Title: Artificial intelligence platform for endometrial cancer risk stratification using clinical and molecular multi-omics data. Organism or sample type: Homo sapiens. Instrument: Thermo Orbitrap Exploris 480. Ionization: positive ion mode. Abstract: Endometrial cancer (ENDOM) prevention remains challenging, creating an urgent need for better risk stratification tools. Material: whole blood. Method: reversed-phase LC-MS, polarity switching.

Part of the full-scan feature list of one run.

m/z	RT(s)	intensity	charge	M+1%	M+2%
452.775	42	2.2e6	-	-	-
418.830	42	2.1e6	-	-	-
444.872	42	2.0e6	-	-	-
494.760	42	1.9e6	-	-	-
200.041	42	1.9e6	-	-	-
268.832	42	1.9e6	-	-	-
162.951	42	1.7e6	-	-	-
384.916	42	1.6e6	-	-	-
438.798	42	1.6e6	-	-	-
422.825	42	1.6e6	-	-	-
510.734	42	1.6e6	-	-	-
476.820	42	1.5e6	-	-	-
454.772	42	1.5e6	-	-	-
496.757	42	1.4e6	-	-	-
450.778	42	1.4e6	-	-	-
378.842	42	1.4e6	-	-	-
270.829	42	1.4e6	-	-	-
492.763	42	1.3e6	-	-	-
302.913	42	1.3e6	-	-	-
240.878	42	1.3e6	-	-	-
360.871	42	1.2e6	-	-	-
185.960	42	1.2e6	-	-	-
120.003	42	1.1e6	-	-	-
216.015	42	1.1e6	-	-	-
318.887	42	1.1e6	-	-	-
480.785	42	1.1e6	-	-	-
376.845	42	1.1e6	-	-	-
534.779	42	9.8e5	-	-	-
612.882	42	9.4e5	-	-	-
562.789	42	8.6e5	-	-	-
150.014	42	7.7e5	-	-	-
304.910	42	7.5e5	-	-	-
362.868	42	7.3e5	-	-	-
520.803	42	7.2e5	-	-	-
201.934	42	6.6e5	-	-	-
446.871	42	6.5e5	-	-	-
320.800	42	4.2e5	-	-	-
262.926	43	5.7e6	-	-	-
125.021	43	4.6e6	-	-	-
276.902	43	4.3e6	-	-	-
284.973	43	3.9e6	-	-	-
185.042	43	3.3e6	-	-	-
134.019	43	3.1e6	-	-	-
460.845	43	2.7e6	-	-	-
164.029	43	2.6e6	-	-	-
458.848	43	2.5e6	-	-	-
120.966	43	2.4e6	-	-	-
169.986	43	2.3e6	-	-	-
278.900	43	2.1e6	-	-	-
136.940	43	2.0e6	-	-	-
74.097	43	1.9e6	-	-	-
140.995	43	1.5e6	-	-	-
400.890	43	1.4e6	-	-	-
298.025	43	1.4e6	-	-	-
466.919	43	1.4e6	-	-	-
474.882	43	1.4e6	-	-	-
180.003	43	1.3e6	-	-	-
149.993	43	1.2e6	-	-	-
402.887	43	1.0e6	-	-	-
474.822	43	9.9e5	-	-	-
386.913	43	9.8e5	-	-	-
292.876	43	9.1e5	-	-	-
104.103	43	8.4e5	-	-	-
462.843	43	7.1e5	-	-	-
652.868	43	6.4e5	-	-	-
164.948	43	5.2e5	-	-	-
292.936	43	3.4e6	-	-	-
276.962	43	3.2e6	-	-	-
496.928	43	1.7e6	-	-	-
490.856	43	1.7e6	-	-	-
217.006	43	1.6e6	-	-	-
488.859	43	1.6e6	-	-	-
308.910	43	1.5e6	-	-	-
220.067	43	1.5e6	-	-	-
332.923	43	1.4e6	-	-	-
328.036	43	1.3e6	-	-	-
472.885	43	1.1e6	-	-	-
504.832	43	9.9e5	-	-	-
225.035	43	9.5e5	-	-	-
356.967	43	9.2e5	-	-	-
548.816	43	8.8e5	-	-	-
350.894	43	8.7e5	-	-	-
148.034	43	8.4e5	-	-	-
392.879	43	7.1e5	-	-	-
450.838	43	7.0e5	-	-	-
464.815	43	6.8e5	-	-	-
448.840	43	6.5e5	-	-	-
173.030	43	6.5e5	-	-	-
372.942	43	6.2e5	-	-	-
177.025	43	6.0e5	-	-	-
468.809	43	5.0e5	-	-	-
303.991	43	5.0e5	-	-	-
132.987	44	4.0e6	-	-	-
176.041	44	3.7e6	-	-	-
306.913	44	2.4e6	-	-	-
327.004	44	2.2e6	-	-	-
148.961	44	1.7e6	-	-	-
192.015	44	1.6e6	-	-	-
348.897	44	1.2e6	-	-	-
334.920	44	1.0e6	-	-	-
430.900	44	9.1e5	-	-	-
509.009	44	9.1e5	-	-	-
542.914	44	9.0e5	-	-	-
526.941	44	9.0e5	-	-	-
468.982	44	7.6e5	-	-	-
84.911	44	4.7e5	-	-	-
189.135	44	4.5e5	-	-	-
154.059	45	4.0e6	-	-	-
176.008	45	2.8e6	-	-	-
98.024	45	2.4e6	-	-	-
115.037	45	1.9e6	-	-	-
357.015	45	1.4e6	-	-	-
164.935	45	1.2e6	-	-	-
386.978	45	1.1e6	-	-	-
518.870	45	9.4e5	-	-	-
330.007	45	9.3e5	-	-	-
360.968	45	7.8e5	-	-	-
408.853	45	7.2e5	-	-	-
502.896	45	6.7e5	-	-	-
390.882	45	5.8e5	-	-	-
170.033	45	4.9e6	-	-	-
268.892	45	1.5e6	-	-	-
336.923	45	1.5e6	-	-	-
168.949	45	1.4e6	-	-	-
384.062	45	1.3e6	-	-	-
520.867	45	1.2e6	-	-	-
323.003	45	1.1e6	-	-	-
89.019	45	1.1e6	-	-	-
251.137	45	1.0e6	-	-	-
358.046	45	9.3e5	-	-	-
143.031	45	7.8e5	-	-	-
498.992	45	7.4e5	-	-	-
460.911	45	7.2e5	-	-	-
244.080	45	7.0e5	-	-	-
282.868	45	6.7e5	-	-	-
340.827	45	6.7e5	-	-	-
312.873	45	6.5e5	-	-	-
210.989	45	6.4e5	-	-	-
690.895	45	6.1e5	-	-	-
435.016	45	5.6e5	-	-	-
173.042	45	5.0e5	-	-	-
415.068	45	4.8e5	-	-	-
302.960	45	4.7e5	-	-	-
203.150	46	4.4e6	-	-	-
362.934	46	2.8e6	-	-	-
378.908	46	2.4e6	-	-	-
322.946	46	2.4e6	-	-	-
88.521	46	2.3e6	-	-	-
174.014	46	2.1e6	-	-	-
159.008	46	2.1e6	-	-	-
266.895	46	2.0e6	-	-	-
326.850	46	1.6e6	-	-	-
324.853	46	1.5e6	-	-	-
250.920	46	1.5e6	-	-	-
310.876	46	1.5e6	-	-	-
308.879	46	1.3e6	-	-	-
252.917	46	1.2e6	-	-	-
438.864	46	1.1e6	-	-	-
98.987	46	1.0e6	-	-	-
192.962	46	1.0e6	-	-	-
177.018	46	9.9e5	-	-	-
283.163	46	9.4e5	-	-	-
624.808	46	9.1e5	-	-	-
436.866	46	8.9e5	-	-	-
684.763	46	8.9e5	-	-	-
554.781	46	8.1e5	-	-	-
480.847	46	8.1e5	-	-	-
494.825	46	7.8e5	-	-	-
298.958	46	7.3e5	-	-	-
512.796	46	7.3e5	-	-	-
184.056	46	7.2e5	-	-	-
343.986	46	7.2e5	-	-	-
722.844	46	7.2e5	-	-	-
478.851	46	7.1e5	-	-	-
154.020	46	6.8e5	-	-	-
76.076	46	6.3e5	-	-	-
442.767	46	6.2e5	-	-	-
342.824	46	6.2e5	-	-	-
345.982	46	6.0e5	-	-	-
394.882	46	5.9e5	-	-	-
626.805	46	5.7e5	-	-	-
570.754	46	5.3e5	-	-	-
365.105	46	5.3e5	-	-	-
762.830	46	5.2e5	-	-	-
574.978	46	4.8e5	-	-	-
260.054	46	4.6e5	-	-	-
372.989	46	4.4e5	-	-	-
454.837	46	4.4e5	-	-	-
320.949	47	6.0e6	-	-	-
160.133	47	4.9e6	-	-	-
550.875	47	2.2e6	-	-	-
268.052	47	2.2e6	-	-	-
252.078	47	1.9e6	-	-	-
380.905	47	1.9e6	-	-	-
360.033	47	1.8e6	-	-	-
646.914	47	1.5e6	-	-	-
474.947	47	1.3e6	-	-	-
666.792	47	1.1e6	-	-	-
496.822	47	1.1e6	-	-	-
146.118	47	9.2e5	-	-	-
